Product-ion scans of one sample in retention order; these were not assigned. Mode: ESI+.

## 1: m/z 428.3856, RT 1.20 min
strong (>30%): 399.3307 399.2520
medium (5-30%): 299.1626 199.0719 428.3878 59.0633

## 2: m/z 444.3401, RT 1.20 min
strong (>30%): 399.3314 399.2521 299.1630
medium (5-30%): 428.3842 199.0740 427.3091 428.3488 340.2484
weak (<5%): 315.1879

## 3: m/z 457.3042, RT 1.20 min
strong (>30%): 59.0629 457.3052 444.3592 399.3301 399.2511
medium (5-30%): 299.1649 428.3850 427.3068 315.1770 199.0705
weak (<5%): 275.0007 399.2876 428.3488 233.1857

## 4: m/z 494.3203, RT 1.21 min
strong (>30%): 494.3247 457.3032 184.0733 399.2537
medium (5-30%): 399.3336 444.3596 299.1625 476.3128
weak (<5%): 444.3316 435.2512 427.3062 396.9923 104.1072 428.4026 199.0720 311.2574 455.8695 428.3837 435.2627

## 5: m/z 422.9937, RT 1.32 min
strong (>30%): 355.3166 337.3120 355.3477 289.9515 373.3131 373.1741
medium (5-30%): 59.0654 373.3362 208.1810 207.1707 144.1053 235.1999 189.1620 86.0303 319.3077 219.2100 147.1163 179.1421

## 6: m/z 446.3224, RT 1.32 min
strong (>30%): 426.3497
medium (5-30%): 387.2503 446.3238

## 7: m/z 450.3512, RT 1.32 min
strong (>30%): 426.3484 450.3482 387.2500
medium (5-30%): 446.3225

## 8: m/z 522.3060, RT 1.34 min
strong (>30%): 522.3110 361.2759 502.2943 463.2347
medium (5-30%): 319.1930 184.0723 482.3253 426.3472 185.0765 337.2068 186.0787 504.3327 450.3464
weak (<5%): 269.2274 182.9967 403.2132 387.2454

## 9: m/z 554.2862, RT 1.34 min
strong (>30%): 413.2691 554.2882
medium (5-30%): 522.3425 522.3118

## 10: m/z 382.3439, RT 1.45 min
strong (>30%): 382.3445 59.0628
medium (5-30%): 341.1771 365.3154

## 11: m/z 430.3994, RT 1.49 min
strong (>30%): 430.4018 59.0626
medium (5-30%): 311.2946
weak (<5%): 372.0600

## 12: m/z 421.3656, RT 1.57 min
strong (>30%): 421.3609 59.0624
medium (5-30%): 338.9668 275.0111 403.2837 274.9776 362.2396 214.9549 404.1487 260.1602 293.0200 257.0010 379.2307 375.1756 149.0225 232.9680
weak (<5%): 355.9064 403.3030 314.0133 403.3537 363.2514 321.1454 195.0338 262.9805 393.1880 172.9426 356.0901 338.1833

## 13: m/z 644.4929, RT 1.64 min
strong (>30%): 424.3420 597.2834 644.4946
medium (5-30%): 627.4734 184.0735 365.2703
weak (<5%): 459.2785 597.3831

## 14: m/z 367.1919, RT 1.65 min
strong (>30%): 332.3315 367.1955
medium (5-30%): 240.2688

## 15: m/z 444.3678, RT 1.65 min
strong (>30%): 444.3682 332.3308 367.1937
medium (5-30%): 240.2663 85.0298

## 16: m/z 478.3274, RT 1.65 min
strong (>30%): 444.3687
medium (5-30%): 478.3302 332.3330 367.1920

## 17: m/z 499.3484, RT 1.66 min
strong (>30%): 444.3680 499.3490 478.3285
medium (5-30%): 332.3330 367.1942 184.0725
weak (<5%): 186.0770 185.0756

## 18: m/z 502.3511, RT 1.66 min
strong (>30%): 499.3496 444.3686 478.3286 502.3474
medium (5-30%): 443.2751 481.3407 184.0721 367.1992 332.3341 186.0790 185.0757 405.3613 316.2977
weak (<5%): 367.2933

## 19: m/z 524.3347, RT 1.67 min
strong (>30%): 518.3217 184.0731 522.3541 524.3306 459.2501
medium (5-30%): 465.2506 504.3433
weak (<5%): 502.3418 321.2122

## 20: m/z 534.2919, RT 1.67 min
strong (>30%): 524.3360 518.3236 522.3594 534.2914 184.0731 459.2444
medium (5-30%): 465.2553 321.2124 339.2193 475.2186 522.4636 504.3384
weak (<5%): 182.9973 415.2191 162.9482

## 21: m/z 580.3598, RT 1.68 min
strong (>30%): 496.3407 580.3602
medium (5-30%): 184.0727 578.3284 522.3580 478.3316 554.4042

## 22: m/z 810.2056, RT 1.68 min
strong (>30%): 810.2075 616.1772
medium (5-30%): 594.3074 594.3770
weak (<5%): 496.3399 580.3600 184.0732

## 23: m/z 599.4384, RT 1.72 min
strong (>30%): 496.3401 184.0732
medium (5-30%): 478.3299 599.4378 313.2748

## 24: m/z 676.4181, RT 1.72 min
strong (>30%): 616.1766
medium (5-30%): 676.4155 496.3403 184.0729 618.1813
weak (<5%): 557.1609

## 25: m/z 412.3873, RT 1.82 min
strong (>30%): 400.3412 59.0635
medium (5-30%): 412.3918 341.2692

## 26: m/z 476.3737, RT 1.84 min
strong (>30%): 476.3714 468.3897 421.3527
medium (5-30%): 451.3650 438.3818 400.3450 414.3563 239.1481 435.3774 412.3939 400.3255 468.3183 438.3516 451.3813 365.2681 421.3793 257.2464 438.2686
weak (<5%): 407.3368 301.2740 424.3539 283.1804 375.0023 468.1876 468.2242 177.1147 445.0194 435.2126

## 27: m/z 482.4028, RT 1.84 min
strong (>30%): 476.3737 480.3426 339.2884 480.3065 482.4059 421.3513
medium (5-30%): 451.3611 283.1778 414.3585 468.3976 438.3746 465.3874 462.3050 341.2666 465.3681 419.2478 133.0856 468.3768 177.1126 89.0628 400.3494 424.3299 239.1481 308.2942 184.0748 265.1655
weak (<5%): 476.4423 462.2620

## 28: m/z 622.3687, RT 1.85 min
strong (>30%): 184.0731 620.3937 522.3569 594.3748
medium (5-30%): 620.3277 504.3362

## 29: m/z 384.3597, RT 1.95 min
strong (>30%): 195.0355 319.1931 59.0638 337.2040 384.3564
medium (5-30%): 333.3188 319.2779 151.0977 337.2150 253.0871 333.2959 333.2451
weak (<5%): 217.0150 379.2541

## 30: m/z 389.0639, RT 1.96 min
strong (>30%): 195.0363
medium (5-30%): 371.0541 116.9689
weak (<5%): 389.0657

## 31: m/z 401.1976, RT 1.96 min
strong (>30%): 195.0365 371.0556
medium (5-30%): 401.2017 391.3446 319.1968 197.0411 384.3548
weak (<5%): 389.0638 391.3056

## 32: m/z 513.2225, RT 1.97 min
strong (>30%): 452.3738
medium (5-30%): 184.0730 513.2230 367.2825 495.3573 402.3578 186.0772 401.3513 185.0765 508.2968
weak (<5%): 283.2617 195.0342

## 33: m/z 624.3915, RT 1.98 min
strong (>30%): 532.3374 473.2641
medium (5-30%): 624.3947 327.2897

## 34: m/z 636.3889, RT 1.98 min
strong (>30%): 532.3369 473.2638 636.3866 184.0735
medium (5-30%): 624.3981 618.0057
weak (<5%): 327.2917

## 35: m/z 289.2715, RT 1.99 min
strong (>30%): 195.0364 237.0822
medium (5-30%): 256.9633 274.9765 57.0722 275.2740

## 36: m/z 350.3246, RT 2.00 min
strong (>30%): 336.3251 333.3001 319.2964 151.0962
medium (5-30%): 301.2889 89.0593 71.0868
weak (<5%): 57.0724 333.2641 175.1463 195.0368

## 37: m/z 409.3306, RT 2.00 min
strong (>30%): 409.3309 377.3254 151.0752
medium (5-30%): 371.0556 336.3257 165.0908 311.0158 333.3003 177.0907 195.1225 394.3552 195.0359 191.1062 269.0049 307.2277 265.1829 57.0730 321.2428 319.2983 71.0877 179.1076 163.0739 237.1470 329.0110 293.2129 205.1214 279.1963 85.1015

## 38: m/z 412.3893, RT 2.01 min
strong (>30%): 59.0631 409.3349 412.3915
medium (5-30%): 377.3283 177.0904 371.0541 311.0168 151.0765 205.1226 265.1818 293.2108 307.2297 394.3521 333.3007 165.0913 179.1046 191.1064 181.0878 335.2628 279.1971
weak (<5%): 391.3264 251.1654 321.2465 215.1355 237.1520 373.3025 195.1232 163.0738

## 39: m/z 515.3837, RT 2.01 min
strong (>30%): 184.0734 510.3580
medium (5-30%): 492.3444 327.2902

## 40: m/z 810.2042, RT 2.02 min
strong (>30%): 810.2072 616.1776 510.3559
medium (5-30%): 646.4083 184.0732

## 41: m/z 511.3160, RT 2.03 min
strong (>30%): 184.0736 493.3499 185.0762
medium (5-30%): 104.1075 438.3005 328.2939 509.7464 105.1102 410.3736
weak (<5%): 266.2846

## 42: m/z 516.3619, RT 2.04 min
strong (>30%): 511.3599 184.0733
medium (5-30%): 516.3654 493.3484 185.0766 457.2893

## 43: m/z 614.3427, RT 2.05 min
strong (>30%): 548.3106 548.3698
medium (5-30%): 511.3604 614.3379 516.3667 532.3389 492.2763 489.2358 597.4596 473.2621 457.2901 184.0722 493.3527 433.1997 451.2198 195.0355 555.1723

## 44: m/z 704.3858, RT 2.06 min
strong (>30%): 510.3560 660.4227
medium (5-30%): 184.0728 704.3881 614.4844
weak (<5%): 646.4118 492.3461 614.1830

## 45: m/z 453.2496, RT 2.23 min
strong (>30%): 319.1946 259.0642 453.2539 337.2054 393.2319
medium (5-30%): 217.0177 313.2058 393.1760 259.2830 295.1942
weak (<5%): 412.1771 379.2537 239.1502

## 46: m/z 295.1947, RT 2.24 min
strong (>30%): 295.1945 217.0179 195.0346 237.0822
medium (5-30%): 116.9683
weak (<5%): 56.9690

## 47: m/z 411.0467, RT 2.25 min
strong (>30%): 217.0180
medium (5-30%): 411.0476 313.2060

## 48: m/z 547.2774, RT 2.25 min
strong (>30%): 524.3715 184.0735
medium (5-30%): 489.2231 506.3645 547.2833

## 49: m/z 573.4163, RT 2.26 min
strong (>30%): 524.3713 489.2233 573.4182
medium (5-30%): 184.0728 547.2791 547.3586 453.1877 445.0250 269.0020 427.0148 250.9938 506.3690
weak (<5%): 232.9830 195.0345

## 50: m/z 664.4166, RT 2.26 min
strong (>30%): 524.3713 573.4206 184.0735 489.2198
medium (5-30%): 664.4146 547.3586 547.2798 471.2008 453.1784 506.3633 217.0233 269.0023 250.9969 445.0202 464.3162 591.4286 287.0126
weak (<5%): 195.0342 524.4362 507.2376

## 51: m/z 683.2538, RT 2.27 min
strong (>30%): 683.2508 445.0219 427.0125 672.4235
medium (5-30%): 678.4395 524.3731 184.0739 618.1806 664.4216 324.9060 573.4229 342.9185
weak (<5%): 232.9829 489.2234 426.9783 250.9934 360.9276

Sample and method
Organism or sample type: Rattus norvegicus
Preparation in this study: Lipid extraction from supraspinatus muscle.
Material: supraspinatus muscle
Time: 0 days after surgery
Setting: right shoulder
Health: rotator cuff tear
Dataset: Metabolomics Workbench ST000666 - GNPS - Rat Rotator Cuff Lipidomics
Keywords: Metabolomics Workbench, ST000666, MS analysis
Repository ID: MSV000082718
